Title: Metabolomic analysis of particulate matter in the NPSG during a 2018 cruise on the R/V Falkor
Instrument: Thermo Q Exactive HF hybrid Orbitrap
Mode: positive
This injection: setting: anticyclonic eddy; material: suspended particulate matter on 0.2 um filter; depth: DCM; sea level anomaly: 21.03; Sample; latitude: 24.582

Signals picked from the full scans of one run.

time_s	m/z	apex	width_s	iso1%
536	346.038	3.5e4	6	-
537	94.546	2.4e5	15	-
537	368.496	4.6e4	10	-
537	81.070	3.5e4	14	-
539	75.094	7.5e4	7	-
539	356.279	3.6e4	10	-
540	741.564	4.6e4	8	-
540	293.923	4.0e4	5	-
540	608.558	3.7e4	5	-
541	160.108	6.2e4	7	-
541	578.562	4.1e4	5	-
542	189.123	1.0e5	15	-
542	167.958	4.1e4	9	-
542	286.044	3.9e4	6	-
544	115.123	1.8e5	15	-
544	230.047	1.1e5	63	-
544	717.561	5.8e4	6	-
544	871.577	4.7e4	7	-
544	419.053	4.6e4	8	-
544	192.123	1.9e5	15	-
544	185.987	3.6e4	9	-
545	166.098	3.7e4	8	-
546	175.108	1.5e5	14	-
546	141.067	5.2e4	38	-
546	227.309	4.8e4	26	-
546	192.138	4.5e4	18	-
547	500.005	3.6e4	6	-
548	195.069	1.2e5	10	-
549	725.049	4.9e4	36	-
550	470.558	1.1e5	33	-
550	498.057	9.7e4	43	-
550	422.547	8.7e4	27	-
550	876.569	7.7e4	18	-
550	148.061	6.2e4	7	-
550	602.067	5.9e4	15	-
551	116.107	1.8e5	9	-
551	823.067	8.5e4	20	-
551	556.553	7.4e4	14	-
551	276.144	3.9e4	5	-
551	396.045	3.4e4	17	-
552	122.072	1.4e5	10	-
552	60.082	9.5e4	5	-
552	105.104	7.9e4	5	-
552	73.035	7.3e4	50	-
552	183.161	6.6e4	12	-
552	140.082	4.4e4	10	-
552	99.980	3.8e4	6	-
553	714.565	2.1e5	26	71
553	90.061	5.3e4	49	-
553	143.118	3.9e4	8	-
553	199.097	3.8e4	11	-
553	356.280	3.4e4	6	-
554	713.567	2.3e5	27	-
554	557.053	2.2e5	41	-
554	553.558	2.1e5	32	-
554	471.557	2.0e5	21	-
554	554.557	1.8e5	27	-
554	452.045	1.4e5	52	-
554	558.051	1.3e5	38	-
554	551.561	1.2e5	39	-
554	873.574	1.1e5	20	-
554	234.041	7.5e4	58	-
554	739.568	7.4e4	20	-
554	367.498	7.4e4	13	-
554	502.051	7.2e4	26	-
554	741.565	6.0e4	18	-
554	717.561	6.0e4	20	-
554	447.551	3.7e4	12	-
555	366.549	2.3e5	38	-
555	664.058	2.2e5	40	-
555	341.045	2.1e5	49	-
555	505.048	1.9e5	47	-
555	870.080	1.8e5	26	-
555	184.145	1.5e5	6	-
555	578.562	1.3e5	6	-
555	555.555	1.2e5	39	-
555	875.571	1.1e5	6	-
555	869.081	1.1e5	17	-
555	654.073	1.0e5	34	-
555	204.123	9.9e4	9	-
555	601.018	9.7e4	41	-
555	550.562	8.8e4	28	-
555	607.559	5.6e4	17	-
555	105.091	5.6e4	68	-
555	286.045	4.4e4	21	-
555	93.070	3.7e4	9	-
556	364.552	2.2e5	39	-
556	310.550	2.0e5	31	-
556	421.549	1.9e5	35	-
556	392.051	1.8e5	34	-
556	472.556	1.8e5	29	-
556	449.048	1.6e5	26	-
556	443.058	1.6e5	40	-
556	232.044	1.3e5	60	-
556	500.054	1.2e5	32	-
556	140.107	1.1e5	6	-
556	817.076	8.1e4	27	-
556	309.552	5.9e4	36	-
556	446.553	4.4e4	23	-
556	315.543	3.7e4	11	-
556	552.560	2.2e5	33	-
556	289.041	2.0e5	49	-
556	71.038	2.0e5	42	-
556	363.553	1.7e5	21	-
556	134.118	1.6e5	5	-
556	394.048	1.2e5	31	-
556	716.562	1.2e5	31	-
556	144.113	1.1e5	6	-
556	86.097	1.0e5	4	-
556	390.054	8.8e4	39	-
556	368.546	8.3e4	29	-
556	525.558	7.4e4	23	-
556	172.144	6.6e4	5	-
556	441.011	4.8e4	21	-
556	877.567	4.3e4	14	-
556	162.076	3.9e4	12	-
556	229.143	3.3e4	6	-
557	126.103	2.0e5	5	-
557	109.076	1.9e5	6	-
557	712.568	1.8e5	38	-
557	473.554	1.4e5	22	-
557	85.077	1.2e5	6	-
557	99.092	1.1e5	6	-
557	138.103	9.4e4	6	-
557	440.012	5.3e4	16	-
557	488.970	4.1e4	7	-
558	128.118	2.5e5	6	-
558	137.063	1.5e5	5	-
558	112.087	1.5e5	4	-
558	114.103	1.2e5	4	-
558	710.570	1.2e5	11	-
558	88.087	1.1e5	5	-
558	759.030	9.1e4	26	-
558	740.566	8.9e4	23	-
558	359.508	8.6e4	36	-
558	170.140	8.3e4	5	-
558	527.555	8.3e4	21	-
558	524.560	7.4e4	15	-
558	580.559	7.1e4	21	-
558	139.098	6.6e4	6	-
558	115.557	6.0e4	54	-
558	605.562	4.9e4	15	-
558	445.555	4.5e4	12	-
559	86.072	1.9e5	6	-
559	313.545	1.7e5	26	-
559	397.044	1.6e5	52	-
559	416.556	1.5e5	41	-
559	367.547	1.5e5	31	-
559	711.570	1.5e5	23	-
559	88.064	1.4e5	67	-
559	610.055	1.2e5	19	-
559	314.544	1.1e5	21	-
559	474.552	1.1e5	21	50
559	548.066	9.6e4	33	-
559	760.028	9.5e4	40	-
559	606.561	7.8e4	28	-
559	879.066	7.3e4	20	-
559	121.076	6.9e4	5	-
559	238.984	6.0e4	51	-
559	661.061	5.0e4	20	-
559	486.973	4.7e4	19	-
559	104.050	3.8e4	6	-
560	111.039	2.4e5	19	-
560	103.051	2.0e5	56	-
560	526.557	1.1e5	6	-
560	216.021	7.7e4	36	-
560	127.098	7.2e4	6	-
560	601.069	6.9e4	38	-
560	577.563	6.1e4	27	-
560	200.002	6.0e4	59	-
560	603.016	4.7e4	39	-
560	420.051	4.5e4	11	-
560	95.546	4.1e4	25	-
560	71.061	3.3e4	6	-
561	153.090	1.7e5	5	-
561	708.074	1.5e5	43	-
561	611.054	1.2e5	45	-
561	872.575	1.0e5	18	-
561	666.055	9.2e4	46	-
561	874.572	8.9e4	36	-
561	763.023	8.5e4	24	53
561	579.560	8.3e4	25	-
561	738.570	7.1e4	27	-
561	358.510	6.7e4	35	-
561	758.031	5.7e4	34	-
561	871.576	5.3e4	22	-
561	211.978	4.4e4	35	-
561	391.284	3.6e4	15	-
562	821.070	1.1e5	40	-
562	819.073	8.7e4	38	-
562	180.038	3.9e4	19	-
562	227.307	3.8e4	10	-
563	100.087	7.1e4	106	-
564	360.507	6.7e4	31	-
565	117.055	1.5e5	17	-
565	212.020	1.5e5	59	-
565	343.042	6.2e4	31	-
565	160.977	5.2e4	23	-
565	128.983	5.0e4	40	-
566	174.988	1.1e5	48	-
